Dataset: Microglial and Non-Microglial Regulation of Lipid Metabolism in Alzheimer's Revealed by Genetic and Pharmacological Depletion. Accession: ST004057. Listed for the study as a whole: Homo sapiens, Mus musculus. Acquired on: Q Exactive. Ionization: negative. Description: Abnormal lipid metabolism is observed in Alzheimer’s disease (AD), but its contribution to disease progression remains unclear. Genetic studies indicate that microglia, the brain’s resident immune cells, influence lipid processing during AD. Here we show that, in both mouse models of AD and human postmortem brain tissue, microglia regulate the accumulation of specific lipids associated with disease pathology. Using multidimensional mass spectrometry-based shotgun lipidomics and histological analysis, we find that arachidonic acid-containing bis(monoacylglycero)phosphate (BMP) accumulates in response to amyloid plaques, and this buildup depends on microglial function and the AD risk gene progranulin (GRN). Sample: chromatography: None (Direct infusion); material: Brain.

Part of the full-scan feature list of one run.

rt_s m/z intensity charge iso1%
42 747.432 4.4e4 - -
42 715.563 3.7e4 - -
42 898.505 3.2e4 - -
43 820.639 3.6e4 - -
43 651.472 3.1e4 - -
44 718.528 5.0e4 - -
44 824.472 4.8e4 - -
44 849.593 4.0e4 - -
44 791.596 3.7e4 - -
44 857.536 3.7e4 - -
44 769.516 3.3e4 - -
44 851.522 3.3e4 - -
44 876.482 3.3e4 - -
44 501.279 3.2e4 - -
44 744.624 3.1e4 - -
44 877.623 4.9e4 - -
44 655.504 4.8e4 - -
44 851.609 4.5e4 - -
44 821.465 4.5e4 - -
44 926.516 3.7e4 - -
44 870.618 3.7e4 - -
44 523.228 3.1e4 - -
44 724.429 3.1e4 - -
47 531.302 4.4e4 - -
47 832.541 3.3e4 - -
48 792.564 5.2e4 - -
48 783.568 4.8e4 - -
48 772.580 4.1e4 - -
48 747.432 4.1e4 - -
48 770.566 4.0e4 - -
48 818.579 4.0e4 - -
48 641.525 3.9e4 - -
48 770.424 3.7e4 - -
48 778.533 3.6e4 - -
48 913.460 3.4e4 - -
48 759.469 3.3e4 - -
48 879.497 5.2e4 - -
48 808.927 5.1e4 - -
48 579.445 5.1e4 - -
48 908.636 4.4e4 - -
48 588.953 4.1e4 - -
48 810.597 4.0e4 - -
48 795.592 4.0e4 - -
48 684.603 4.0e4 - -
48 856.497 3.9e4 - -
48 858.550 3.9e4 - -
48 802.493 3.8e4 - -
48 804.934 3.8e4 - -
48 809.562 3.8e4 - -
48 732.551 3.7e4 - -
48 545.318 3.5e4 - -
48 654.556 3.5e4 - -
48 823.540 3.4e4 - -
48 741.500 3.4e4 - -
48 911.463 3.3e4 - -
48 720.856 3.2e4 - -
48 846.478 3.2e4 - -
49 632.445 5.2e4 - -
49 783.529 4.6e4 - -
49 848.561 4.6e4 - -
49 873.593 4.0e4 - -
49 903.520 3.7e4 - -
49 759.936 3.4e4 - -
49 890.680 3.3e4 - -
50 876.482 3.2e4 - -
51 675.938 5.2e4 - -
51 651.473 3.4e4 - -
52 785.486 5.0e4 - -
52 904.513 4.2e4 - -
52 626.525 3.8e4 - -
52 955.927 3.5e4 - -
52 754.549 3.4e4 - -
52 858.924 3.4e4 - -
52 824.351 2.9e4 - -
53 806.498 3.2e4 - -
53 702.541 4.3e4 - -
53 877.669 3.8e4 - -
53 838.537 3.5e4 - -
53 820.639 3.1e4 - -
53 824.472 3.0e4 - -
53 920.588 3.0e4 - -
55 542.949 5.1e4 - -
55 746.408 3.4e4 - -
55 877.623 3.7e4 - -
55 864.500 3.6e4 - -
56 531.302 3.6e4 - -
56 820.539 4.7e4 - -
56 760.484 4.3e4 - -
56 911.463 4.1e4 - -
56 808.927 4.1e4 - -
56 628.380 4.0e4 - -
56 866.499 4.0e4 - -
56 810.596 3.8e4 - -
56 976.925 3.7e4 - -
56 776.477 3.6e4 - -
56 784.440 3.5e4 - -
56 849.593 3.3e4 - -
56 599.317 3.3e4 - -
56 906.593 3.2e4 - -
57 681.500 3.5e4 - -
58 751.425 4.4e4 - -
58 936.916 3.4e4 - -
58 754.511 3.1e4 - -
59 560.400 4.9e4 - -
59 851.609 4.9e4 - -
59 904.927 4.8e4 - -
59 604.947 4.7e4 - -
59 688.946 4.6e4 - -
59 760.582 4.2e4 - -
59 545.317 4.1e4 - -
59 880.606 4.0e4 - -
59 872.634 4.0e4 - -
59 778.533 3.9e4 - -
59 704.941 3.9e4 - -
59 845.606 3.9e4 - -
59 662.535 3.8e4 - -
59 500.252 3.5e4 - -
59 932.491 2.9e4 - -
59 709.940 5.2e4 - -
59 903.601 5.0e4 - -
59 620.942 4.6e4 - -
59 625.941 4.2e4 - -
59 804.934 4.1e4 - -
59 975.918 3.8e4 - -
59 888.502 3.7e4 - -
59 807.674 3.6e4 - -
59 504.954 3.3e4 - -
59 921.925 3.2e4 - -
59 530.970 2.9e4 - -
60 770.565 3.6e4 - -
60 866.515 3.4e4 - -
60 903.521 3.0e4 - -
60 838.536 2.9e4 - -
60 875.489 2.8e4 - -
62 879.497 3.8e4 - -
62 941.800 2.8e4 - -
62 904.594 2.6e4 - -
62 626.525 2.6e4 - -
62 780.581 2.4e4 - -
62 802.494 2.2e4 - -
62 856.513 2.9e4 - -
62 851.523 2.1e4 - -
63 858.654 3.5e4 - -
63 746.556 3.3e4 - -
63 591.399 2.3e4 - -
64 754.548 3.0e4 - -
65 820.602 3.5e4 - -
65 834.575 3.3e4 - -
65 833.517 3.2e4 - -
66 856.496 4.7e4 - -
66 921.925 4.4e4 - -
66 908.637 4.3e4 - -
66 886.441 4.1e4 - -
66 760.484 4.0e4 - -
66 770.932 3.8e4 - -
66 626.948 3.6e4 - -
66 754.512 3.5e4 - -
66 689.482 3.5e4 - -
66 895.577 3.4e4 - -
66 893.616 3.3e4 - -
66 960.930 3.0e4 - -
66 654.556 2.8e4 - -
66 741.500 2.7e4 - -
66 809.587 5.3e4 - -
66 725.935 4.9e4 - -
66 681.500 4.3e4 - -
66 808.927 4.3e4 - -
66 858.924 4.0e4 - -
66 872.516 4.0e4 - -
66 544.368 4.0e4 - -
66 824.526 3.8e4 - -
66 876.482 3.8e4 - -
66 866.500 3.7e4 - -
66 823.540 3.6e4 - -
66 680.571 3.3e4 - -
66 718.532 3.2e4 - -
66 872.634 3.2e4 - -
66 919.596 3.2e4 - -
66 889.668 3.1e4 - -
66 858.654 3.1e4 - -
66 599.317 3.0e4 - -
66 890.680 2.9e4 - -
67 888.932 3.0e4 - -
67 604.948 3.4e4 - -
67 795.591 2.7e4 - -
69 747.432 3.6e4 - -
69 702.540 3.2e4 - -
69 530.970 2.7e4 - -
69 846.478 2.5e4 - -
69 596.961 2.2e4 - -
69 632.445 2.7e4 - -
69 916.506 2.5e4 - -
69 975.918 2.4e4 - -
70 904.513 3.1e4 - -
70 821.606 1.9e4 - -
71 866.500 2.1e4 - -
71 631.541 1.4e4 - -
72 752.556 5.1e4 - -
72 780.408 3.9e4 - -
72 532.296 3.7e4 - -
